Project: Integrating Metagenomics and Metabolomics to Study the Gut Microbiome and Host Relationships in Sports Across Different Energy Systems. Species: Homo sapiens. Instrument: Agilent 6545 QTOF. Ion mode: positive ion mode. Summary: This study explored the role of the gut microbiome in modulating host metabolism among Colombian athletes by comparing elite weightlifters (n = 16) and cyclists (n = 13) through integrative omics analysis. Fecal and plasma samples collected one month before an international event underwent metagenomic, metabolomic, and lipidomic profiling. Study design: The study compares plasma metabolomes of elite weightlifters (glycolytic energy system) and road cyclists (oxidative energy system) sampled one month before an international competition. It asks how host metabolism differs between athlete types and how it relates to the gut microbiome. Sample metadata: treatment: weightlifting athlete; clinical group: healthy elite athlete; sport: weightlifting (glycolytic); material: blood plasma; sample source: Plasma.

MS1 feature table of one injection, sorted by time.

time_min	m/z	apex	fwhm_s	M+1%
9.45	1024.581	2.0e3	6	-
9.45	959.282	2.0e3	7	-
9.45	1018.998	1.9e3	6	-
9.45	959.443	1.9e3	10	-
9.45	1023.713	1.9e3	8	84
9.45	1026.526	1.8e3	6	-
9.45	702.342	1.8e3	8	34
9.45	959.332	1.6e3	11	-
9.45	915.743	1.6e3	6	-
9.45	959.220	1.4e3	12	118
9.45	1089.376	1.3e3	7	-
9.45	1082.934	1.3e3	7	-
9.45	288.156	1.3e3	5	-
9.45	1090.811	1.3e3	8	-
9.47	1079.250	7.2e3	13	-
9.47	1079.124	7.2e3	8	-
9.47	1079.063	5.6e3	10	-
9.47	1079.002	5.0e3	7	94
9.47	1087.627	4.5e3	5	47
9.47	1015.705	4.4e3	10	-
9.47	1023.530	4.0e3	10	-
9.47	1023.591	3.9e3	8	-
9.47	1078.869	3.5e3	4	217
9.47	966.279	3.1e3	5	113
9.47	1079.562	3.0e3	8	47
9.47	1015.943	3.0e3	12	-
9.47	1015.532	2.3e3	7	-
9.47	966.335	1.9e3	10	179
9.47	112.099	1.7e3	14	-
9.47	1016.183	1.4e3	14	-
9.47	1016.262	1.3e3	5	-
9.49	1079.373	5.9e3	10	-
9.49	1079.496	3.6e3	9	37
9.49	1015.585	3.1e3	9	-
9.49	1016.059	2.2e3	9	-
9.49	966.735	2.0e3	10	-
9.49	1088.062	1.7e3	11	-
9.49	1016.120	1.6e3	6	81
9.49	1088.935	1.5e3	9	50
9.49	959.389	1.4e3	6	-
